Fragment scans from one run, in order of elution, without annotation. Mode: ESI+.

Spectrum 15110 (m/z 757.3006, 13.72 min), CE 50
strong (above 10% of base peak) at m/z 407.2000	691.8673.

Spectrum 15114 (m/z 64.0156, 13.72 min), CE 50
strong (above 10% of base peak) at m/z 48.3938	54.2858	59.3112.

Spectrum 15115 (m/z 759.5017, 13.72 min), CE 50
strong (above 10% of base peak) at m/z 84.0808	86.0963	110.0716	120.0812	188.0779	228.0355	254.9810	534.3326.

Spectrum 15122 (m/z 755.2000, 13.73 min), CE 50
strong (above 10% of base peak) at m/z 113.7024	156.7423	175.2621	175.4192	184.4658	208.1552	438.3527	542.2864.

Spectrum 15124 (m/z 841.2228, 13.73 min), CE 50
strong (above 10% of base peak) at m/z 410.3354	635.3339	654.3540	656.3697	747.3969	767.4414	795.4166.

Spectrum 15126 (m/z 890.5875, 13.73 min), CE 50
strong (above 10% of base peak) at m/z 467.1949	471.2587	497.2177	553.3107	636.8475	654.3614	655.3549	749.4372	750.4415	767.4479	768.4409	772.4291	866.5079.

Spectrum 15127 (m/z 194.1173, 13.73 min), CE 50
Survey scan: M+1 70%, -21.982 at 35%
strong (above 10% of base peak) at m/z 58.0651	107.0495	135.0440	194.1167.
weak (below 10%) at m/z 159.8709.

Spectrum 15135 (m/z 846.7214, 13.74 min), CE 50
strong (above 10% of base peak) at m/z 110.0714	120.0813	129.1023	330.2249.

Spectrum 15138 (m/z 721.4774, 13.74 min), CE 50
strong (above 10% of base peak) at m/z 84.0808	86.0962	110.0712	120.0808	129.1024.

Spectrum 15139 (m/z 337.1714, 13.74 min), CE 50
strong (above 10% of base peak) at m/z 50.9511	55.6340	207.4717	216.4772	337.1737.

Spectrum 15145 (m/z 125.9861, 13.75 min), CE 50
strong (above 10% of base peak) at m/z 84.9600	108.0446.

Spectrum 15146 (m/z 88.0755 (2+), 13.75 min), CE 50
strong (above 10% of base peak) at m/z 43.0178	70.0651	71.0490	88.0757.
weak (below 10%) at m/z 41.9217	45.6753	52.5180	54.2657	72.4358	136.1987	144.0529	150.6279.

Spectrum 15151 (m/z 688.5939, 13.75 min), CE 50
strong (above 10% of base peak) at m/z 77.0090	120.0807	121.0647	126.8612	673.8939.

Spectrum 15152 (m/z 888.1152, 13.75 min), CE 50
strong (above 10% of base peak) at m/z 100.5668	123.4528	160.6946	169.4207	186.5267	228.4289	239.7976	342.1602	372.6005	396.8732.

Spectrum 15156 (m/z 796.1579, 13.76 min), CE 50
strong (above 10% of base peak) at m/z 84.0806	86.0966	110.0716	118.8746	258.9950	377.1650.

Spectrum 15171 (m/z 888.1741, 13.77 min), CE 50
strong (above 10% of base peak) at m/z 110.0714	134.0399	245.7990	341.5582.

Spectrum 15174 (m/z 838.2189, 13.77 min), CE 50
strong (above 10% of base peak) at m/z 377.9201	385.1934	528.3322.

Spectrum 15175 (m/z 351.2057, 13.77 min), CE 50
strong (above 10% of base peak) at m/z 99.1237	120.0493	132.1685	257.8235	351.2052.

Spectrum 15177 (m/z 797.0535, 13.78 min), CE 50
strong (above 10% of base peak) at m/z 654.3536	767.4525.

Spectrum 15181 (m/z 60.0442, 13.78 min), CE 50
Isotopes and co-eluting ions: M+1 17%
strong (above 10% of base peak) at m/z 43.0178	60.0443.
weak (below 10%) at m/z 42.0338.

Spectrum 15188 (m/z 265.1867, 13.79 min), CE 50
strong (above 10% of base peak) at m/z 54.4928	64.1310	70.9150	213.3923.

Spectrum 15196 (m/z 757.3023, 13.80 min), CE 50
strong (above 10% of base peak) at m/z 467.9371	524.2579.

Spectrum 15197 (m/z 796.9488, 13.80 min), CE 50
strong (above 10% of base peak) at m/z 693.8972	767.4532	772.4237.

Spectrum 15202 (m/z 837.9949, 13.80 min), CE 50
strong (above 10% of base peak) at m/z 402.4585	422.8981	452.8360	462.6760	470.1902	475.9157	483.0481	494.6049	499.6214	513.1433	519.7599	546.1682	555.1921	648.2715	667.5926	710.1110	785.6805.

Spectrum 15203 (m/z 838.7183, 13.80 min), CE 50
strong (above 10% of base peak) at m/z 451.2784	454.8895.

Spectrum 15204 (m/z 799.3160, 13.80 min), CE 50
strong (above 10% of base peak) at m/z 403.4505	438.8883	453.5898	464.0124	472.5961	473.8051	493.5467	527.2752	535.3533	648.5812	658.0796	782.1782.

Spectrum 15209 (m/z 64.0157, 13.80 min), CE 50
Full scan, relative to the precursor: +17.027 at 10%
strong (above 10% of base peak) at m/z 43.2054.

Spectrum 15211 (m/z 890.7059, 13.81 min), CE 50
strong (above 10% of base peak) at m/z 466.2744	467.1901	524.2502	527.8140	538.2215	553.3112	637.3342	654.3586	678.3917	749.4468	767.4453	768.4472	772.4266	866.5003.

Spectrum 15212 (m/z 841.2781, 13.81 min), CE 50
strong (above 10% of base peak) at m/z 455.0186	475.2694	524.2525	538.2340	571.3063	581.8423	638.3288	654.3602	767.4507	768.4503.

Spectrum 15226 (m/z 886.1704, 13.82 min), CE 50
strong (above 10% of base peak) at m/z 110.0709	120.0803	280.0628	493.1386.

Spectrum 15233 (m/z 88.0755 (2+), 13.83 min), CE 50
strong (above 10% of base peak) at m/z 43.0179	70.0651	71.0494	88.0756.
weak (below 10%) at m/z 42.8807	65.9646	86.4664	100.0859	125.5740.

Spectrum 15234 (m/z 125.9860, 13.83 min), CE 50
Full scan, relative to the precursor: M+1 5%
strong (above 10% of base peak) at m/z 70.7434	84.9598	91.3505	108.0446.

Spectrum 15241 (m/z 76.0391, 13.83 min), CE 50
strong (above 10% of base peak) at m/z 64.6704	67.1425	67.3878	76.0393.

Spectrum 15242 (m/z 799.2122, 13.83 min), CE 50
strong (above 10% of base peak) at m/z 808.4125	1105.5912	2372.0105.

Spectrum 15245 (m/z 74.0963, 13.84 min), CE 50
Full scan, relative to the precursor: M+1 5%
strong (above 10% of base peak) at m/z 46.0651	74.0964.

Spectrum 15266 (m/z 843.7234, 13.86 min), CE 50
strong (above 10% of base peak) at m/z 778.7941.

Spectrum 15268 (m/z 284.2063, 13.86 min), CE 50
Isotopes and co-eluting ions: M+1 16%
strong (above 10% of base peak) at m/z 81.4121	85.9353	89.3959	135.8312	228.4292.

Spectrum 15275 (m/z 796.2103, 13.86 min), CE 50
strong (above 10% of base peak) at m/z 84.0806	86.0962	110.0711	120.0813.

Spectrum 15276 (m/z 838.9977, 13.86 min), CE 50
strong (above 10% of base peak) at m/z 110.0713	120.0811	176.1782	222.1612	353.6951	496.4547.

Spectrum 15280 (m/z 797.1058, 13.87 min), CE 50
strong (above 10% of base peak) at m/z 637.3419	654.3598	758.1766	767.4380.

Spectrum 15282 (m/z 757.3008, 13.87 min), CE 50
strong (above 10% of base peak) at m/z 757.2557	757.4072	791.5994	846.8160.

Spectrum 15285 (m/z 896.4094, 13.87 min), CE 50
strong (above 10% of base peak) at m/z 569.6633	792.4636	820.1965.

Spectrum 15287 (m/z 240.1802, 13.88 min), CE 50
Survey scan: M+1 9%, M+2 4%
strong (above 10% of base peak) at m/z 64.7753	68.2165	68.6800	69.4651	72.3860	81.5866	109.1888	115.6191	123.4132	140.6385	142.7803	228.4214.

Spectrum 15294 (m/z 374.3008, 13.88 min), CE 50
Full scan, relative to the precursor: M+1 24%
strong (above 10% of base peak) at m/z 58.6791	350.0951.

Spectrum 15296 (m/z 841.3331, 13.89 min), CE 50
strong (above 10% of base peak) at m/z 417.2186	467.1873	524.2479	553.3105	621.3383	654.3580	655.3618	656.3604	713.4226	749.4512	750.4229	767.4481	768.4520	772.4236	795.4155	813.4214	819.4818	820.4827.

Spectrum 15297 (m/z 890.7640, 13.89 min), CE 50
strong (above 10% of base peak) at m/z 417.2144	441.1941	467.1853	546.2537	553.3127	554.2995	637.3412	654.3578	655.3609	749.4482	767.4481	768.4503	772.4250	813.4252	820.4760	840.4434	851.4730	860.4584.

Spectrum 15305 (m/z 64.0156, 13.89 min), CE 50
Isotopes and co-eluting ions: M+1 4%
strong (above 10% of base peak) at m/z 48.8987.

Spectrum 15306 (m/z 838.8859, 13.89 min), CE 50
strong (above 10% of base peak) at m/z 110.0713	113.1488	185.1734	426.7340	705.8934.

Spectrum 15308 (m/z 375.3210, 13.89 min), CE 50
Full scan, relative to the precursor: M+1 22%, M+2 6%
strong (above 10% of base peak) at m/z 75.1041	78.6013	80.8148	87.7043	118.4612	122.6306	132.9822	179.1225	228.4255.

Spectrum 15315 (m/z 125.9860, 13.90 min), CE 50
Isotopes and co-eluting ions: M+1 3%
strong (above 10% of base peak) at m/z 49.0254	72.8819	84.9598	108.0446.

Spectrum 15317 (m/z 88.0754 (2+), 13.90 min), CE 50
strong (above 10% of base peak) at m/z 43.0179	70.0651	88.0756.
weak (below 10%) at m/z 55.7159	64.6833	68.7921	71.0492.

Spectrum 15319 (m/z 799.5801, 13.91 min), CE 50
strong (above 10% of base peak) at m/z 487.8618.

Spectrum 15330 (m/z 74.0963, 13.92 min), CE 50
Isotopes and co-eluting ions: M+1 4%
strong (above 10% of base peak) at m/z 46.0651	74.0964.

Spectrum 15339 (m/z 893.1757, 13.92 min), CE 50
strong (above 10% of base peak) at m/z 527.5175.

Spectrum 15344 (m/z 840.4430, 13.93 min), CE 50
strong (above 10% of base peak) at m/z 866.4750	2441.3169	5587.5537.

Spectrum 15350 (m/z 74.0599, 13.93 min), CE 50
strong (above 10% of base peak) at m/z 46.0651.
weak (below 10%) at m/z 74.0603.

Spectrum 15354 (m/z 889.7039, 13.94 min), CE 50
strong (above 10% of base peak) at m/z 413.2278	573.6093	648.4423.

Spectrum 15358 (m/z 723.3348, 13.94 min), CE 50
strong (above 10% of base peak) at m/z 84.0806	86.0963	110.0719	114.1216	530.9081.

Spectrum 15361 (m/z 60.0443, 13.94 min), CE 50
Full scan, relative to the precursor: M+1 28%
strong (above 10% of base peak) at m/z 43.0178	60.0444.
weak (below 10%) at m/z 42.0234	42.0338	44.9481	46.1633.

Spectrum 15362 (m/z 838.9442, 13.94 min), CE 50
strong (above 10% of base peak) at m/z 110.0717	129.1022	146.9069	375.8471	492.6753.

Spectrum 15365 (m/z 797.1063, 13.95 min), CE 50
strong (above 10% of base peak) at m/z 446.1765	518.3267	553.3246	584.6693	654.3497	662.6326	762.4182	767.4483.

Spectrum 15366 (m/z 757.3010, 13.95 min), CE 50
strong (above 10% of base peak) at m/z 619.9883	669.1106	750.6883	755.1429.

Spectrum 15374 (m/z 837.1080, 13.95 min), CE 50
strong (above 10% of base peak) at m/z 110.0711	356.7395	623.1158	787.9840.

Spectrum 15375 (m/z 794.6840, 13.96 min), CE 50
strong (above 10% of base peak) at m/z 94.1061	128.9990	142.8705	566.2934	601.6132.

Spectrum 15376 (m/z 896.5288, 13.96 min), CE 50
strong (above 10% of base peak) at m/z 446.2903.

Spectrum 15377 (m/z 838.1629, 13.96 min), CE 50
strong (above 10% of base peak) at m/z 92.0113	123.3317	137.5574	630.0453.

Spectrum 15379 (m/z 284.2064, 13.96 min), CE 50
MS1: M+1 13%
strong (above 10% of base peak) at m/z 60.6954	83.5491	86.3604	107.9370	118.6393	190.4938.

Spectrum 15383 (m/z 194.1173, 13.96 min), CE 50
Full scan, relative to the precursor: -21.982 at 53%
strong (above 10% of base peak) at m/z 58.0651	107.0492	135.0441	194.1169.

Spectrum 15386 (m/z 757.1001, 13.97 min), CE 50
strong (above 10% of base peak) at m/z 615.0554	721.3642.

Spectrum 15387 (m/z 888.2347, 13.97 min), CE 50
strong (above 10% of base peak) at m/z 546.9617.

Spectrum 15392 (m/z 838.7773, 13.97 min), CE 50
strong (above 10% of base peak) at m/z 94.2806	110.0712	261.0326	270.0609.

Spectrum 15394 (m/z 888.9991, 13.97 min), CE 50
strong (above 10% of base peak) at m/z 110.0715	128.0955	566.2261	619.8353.

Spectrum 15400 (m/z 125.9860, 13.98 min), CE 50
strong (above 10% of base peak) at m/z 84.9596	108.0443	123.8613.

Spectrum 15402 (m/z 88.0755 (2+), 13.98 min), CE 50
strong (above 10% of base peak) at m/z 43.0180	43.0543	70.0652	88.0756.
weak (below 10%) at m/z 40.2034	43.2068	43.7953	44.1414	70.5827	130.7437	146.5970.

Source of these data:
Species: Homo sapiens (uninfected)
Instrument: Thermo Orbitrap Exploris 240
Sample: time: 12 h; treatment: vehicle (DMSO); material: red blood cells; health: uninfected; chromatography: HILIC; Atlantis Premier BEH Z-HILIC (100 x 2.1mm, 1.7um)
Project: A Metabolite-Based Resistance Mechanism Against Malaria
